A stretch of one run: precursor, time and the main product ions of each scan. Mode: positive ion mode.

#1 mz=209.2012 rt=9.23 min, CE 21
149.0232	5
167.0338	1
209.2010	100

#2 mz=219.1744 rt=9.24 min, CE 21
60.9665	2
80.0814	2
83.1169	2
177.0911	2
212.9890	2
219.1743	100

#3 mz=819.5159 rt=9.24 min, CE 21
98.0106	18
143.8115	21
156.1749	27
184.0734	100
224.1257	24
237.7766	20
241.0064	21
242.7945	20
460.7433	23
634.4901	23
634.5878	27
670.7654	20
672.4866	23

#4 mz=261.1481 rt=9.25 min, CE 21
89.9410	64
103.1146	61
149.0237	100
190.9097	68
234.0231	67

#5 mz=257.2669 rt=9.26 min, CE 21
146.0702	1
195.0128	2
257.2669	100

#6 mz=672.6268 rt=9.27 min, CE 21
672.6260	100

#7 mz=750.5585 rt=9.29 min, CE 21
88.1120	100
750.5583	55

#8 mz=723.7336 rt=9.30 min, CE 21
88.1120	9
225.7411	9
264.2688	53
265.2719	32
283.2816	10
346.7617	8
515.5354	8
517.9868	8
574.1739	9
609.3975	20
615.6279	11
632.6336	15
633.6356	100
634.4900	8
651.6497	38
665.4609	19

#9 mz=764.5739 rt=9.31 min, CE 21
102.1276	100
764.5740	40

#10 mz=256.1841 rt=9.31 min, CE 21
88.0757	1
125.1073	1
194.0094	6
256.1841	100

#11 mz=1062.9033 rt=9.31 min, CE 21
413.2659	17
672.6260	100
673.6297	6
1062.9042	8

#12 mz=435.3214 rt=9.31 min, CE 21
81.8798	26
146.1370	25
182.8274	27
185.0958	24
221.9658	31
317.7554	25
435.3250	100

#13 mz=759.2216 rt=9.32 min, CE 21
141.0264	3
149.0449	6
150.0448	3
158.9638	3
184.0733	78
185.0766	4
196.7801	3
221.0849	4
239.0961	4
281.0526	9
299.0624	19
300.0619	11
341.0200	3
342.0182	4
355.0701	4
356.0700	7
359.0277	8
360.0299	4
415.0369	4
416.0374	10
429.0907	7
430.0900	5
466.2736	3
503.1093	5
504.1090	6
505.2258	3
673.6284	13
759.2224	100

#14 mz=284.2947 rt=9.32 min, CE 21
284.0561	1
284.2947	100

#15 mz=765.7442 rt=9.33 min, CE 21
102.1276	100
103.1310	16

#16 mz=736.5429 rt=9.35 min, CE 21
184.0738	3
264.2686	3
312.7162	2
331.0858	2
495.2644	3
551.3284	9
607.3876	11
663.4545	12
736.5416	100

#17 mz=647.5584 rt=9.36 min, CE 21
647.5576	100

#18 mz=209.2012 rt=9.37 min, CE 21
149.0235	5
167.0339	1
209.2011	100

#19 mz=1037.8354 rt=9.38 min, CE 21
301.1412	4
413.2659	100
414.2687	5
647.5576	52
648.5614	4
1037.8392	4

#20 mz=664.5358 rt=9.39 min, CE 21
439.2032	1
440.2069	2
495.2654	10
496.2690	23
551.3275	7
552.3314	30
607.3934	3
608.3939	26
609.3953	1
646.6498	1
664.5353	100

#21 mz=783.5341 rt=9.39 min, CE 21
158.9639	4
647.5579	100
648.5612	6
783.5264	10

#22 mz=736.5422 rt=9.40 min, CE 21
77.8766	23
88.1122	24
93.9929	23
112.1200	23
193.0776	22
238.0188	25
280.2518	22
280.2715	24
325.6950	25
552.3313	38
608.3945	62
611.1495	28
664.4576	100
705.0682	24

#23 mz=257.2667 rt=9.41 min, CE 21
56.9626	1
78.9622	1
195.0125	2
196.0048	1
228.9089	1
257.2668	100

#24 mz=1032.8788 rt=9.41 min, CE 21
110.9589	76
455.8184	76
457.3875	85
609.5419	80
642.8906	100
647.5534	84
699.0690	86

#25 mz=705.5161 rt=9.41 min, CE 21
80.9478	97
144.9456	4
184.0736	9
192.0101	4
202.0897	5
260.9833	4
288.1865	4
354.2138	3
360.0571	3
427.0826	3
443.9481	4
493.0945	3
510.9745	4
647.5581	37
705.5163	100

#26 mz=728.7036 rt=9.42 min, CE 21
77.8914	7
88.0631	7
92.9035	7
102.1276	100
103.1311	23
184.0731	14
220.0866	7
247.8053	8
335.3216	8
390.8185	7
596.4335	7
617.1141	8

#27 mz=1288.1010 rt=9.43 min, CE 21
346.6613	69
349.6524	61
361.0385	65
647.5579	100
664.5369	80

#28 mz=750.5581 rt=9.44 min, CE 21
88.1120	100
750.5581	58

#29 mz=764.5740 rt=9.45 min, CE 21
102.1276	100
764.5738	34

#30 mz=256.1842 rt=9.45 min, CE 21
88.0757	1
194.0093	5
256.1841	100

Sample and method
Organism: Homo sapiens; human cytomegalovirus
Mass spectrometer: Thermo Orbitrap Exploris 240
Method: positive mode, reversed phase C18
Treatment: HCMV infection with vehicle (water)
Material: cultured primary fibroblast cells
Strain: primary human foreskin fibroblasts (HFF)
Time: 72 hours post infection
Sample: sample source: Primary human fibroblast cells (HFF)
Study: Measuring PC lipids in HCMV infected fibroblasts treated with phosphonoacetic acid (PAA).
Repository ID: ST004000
